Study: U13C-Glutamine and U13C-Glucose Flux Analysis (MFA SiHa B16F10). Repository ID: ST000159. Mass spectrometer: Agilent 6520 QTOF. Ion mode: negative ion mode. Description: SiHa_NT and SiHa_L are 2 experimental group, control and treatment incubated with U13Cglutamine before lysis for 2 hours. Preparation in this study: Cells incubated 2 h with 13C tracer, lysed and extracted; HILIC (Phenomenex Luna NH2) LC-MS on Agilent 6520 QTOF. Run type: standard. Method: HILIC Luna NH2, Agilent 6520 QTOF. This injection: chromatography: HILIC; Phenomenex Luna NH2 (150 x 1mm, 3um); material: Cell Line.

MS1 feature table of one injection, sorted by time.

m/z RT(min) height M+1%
708.776 20.30 1.1e3 -
347.212 20.30 9.1e2 -
376.858 20.31 8.3e2 -
674.783 20.31 7.8e2 -
438.963 20.31 7.7e2 -
598.820 20.31 7.3e2 -
177.896 20.33 1.2e3 -
417.871 20.33 7.7e2 -
319.885 20.33 7.6e2 -
270.886 20.35 1.2e3 -
233.044 20.35 1.1e3 -
492.799 20.35 9.2e2 -
521.845 20.36 8.1e2 -
760.766 20.38 1.1e3 -
270.889 20.38 9.9e2 -
312.982 20.38 9.1e2 -
120.037 20.38 9.0e2 -
437.969 20.38 7.3e2 -
434.969 20.40 1.2e3 -
340.898 20.40 7.2e2 -
376.855 20.43 8.2e2 -
404.235 20.45 8.9e2 -
491.806 20.45 8.7e2 -
554.818 20.46 1.6e3 -
489.288 20.46 8.7e2 -
255.233 20.48 1.1e3 -
141.017 20.48 9.9e2 -
283.266 20.48 9.8e2 -
1030.015 20.48 8.2e2 -
605.997 20.48 7.6e2 -
457.290 20.48 7.4e2 -
475.035 20.48 7.3e2 -
186.973 20.50 1.7e3 -
271.097 20.50 1.1e3 -
527.963 20.50 8.4e2 -
283.261 20.50 7.5e2 -
631.788 20.51 7.9e2 -
340.979 20.51 7.3e2 -
516.804 20.53 1.3e3 -
407.275 20.53 7.3e2 -
285.098 20.55 9.5e2 -
630.794 20.56 1.1e3 -
432.833 20.58 1.3e3 -
288.912 20.58 1.2e3 -
434.972 20.58 1.2e3 -
397.043 20.58 1.1e3 -
312.986 20.58 9.4e2 -
444.952 20.58 7.5e2 -
426.021 20.60 1.1e3 -
551.815 20.61 1.2e3 -
265.006 20.61 1.1e3 -
176.978 20.61 1.0e3 -
271.101 20.61 9.6e2 -
235.181 20.61 7.2e2 -
435.280 20.63 1.1e3 -
683.789 20.63 9.5e2 -
459.830 20.63 8.8e2 -
356.994 20.65 1.4e3 -
461.290 20.66 1.4e3 -
253.020 20.66 1.3e3 -
690.754 20.66 7.2e2 -
270.938 20.66 7.2e2 -
475.302 20.68 1.4e3 -
473.290 20.68 1.2e3 -
288.910 20.68 1.2e3 -
681.792 20.68 9.6e2 -
235.112 20.68 9.5e2 -
285.095 20.68 8.5e2 -
474.295 20.68 7.2e2 -
581.366 20.70 8.5e2 -
576.822 20.70 7.5e2 -
581.810 20.71 9.9e2 51
351.865 20.71 8.8e2 -
192.911 20.73 1.7e3 -
276.880 20.73 8.7e2 -
465.286 20.75 7.9e2 -
275.109 20.76 1.0e3 -
459.829 20.76 1.0e3 -
260.919 20.78 1.4e3 -
304.169 20.78 8.9e2 -
581.371 20.78 8.2e2 -
561.808 20.78 7.9e2 -
193.055 20.78 7.9e2 -
177.900 20.78 7.6e2 -
544.847 20.78 7.5e2 -
475.307 20.80 1.2e3 -
255.235 20.80 8.8e2 -
623.821 20.80 7.2e2 -
428.838 20.81 1.2e3 -
270.888 20.81 1.2e3 -
265.003 20.81 9.9e2 -
598.822 20.81 7.6e2 -
404.230 20.81 7.4e2 -
337.063 20.83 1.1e3 -
318.146 20.83 8.6e2 -
198.954 20.85 9.6e2 -
276.929 20.85 8.1e2 -
448.267 20.85 7.9e2 -
450.291 20.88 1.0e3 -
177.896 20.88 9.1e2 -
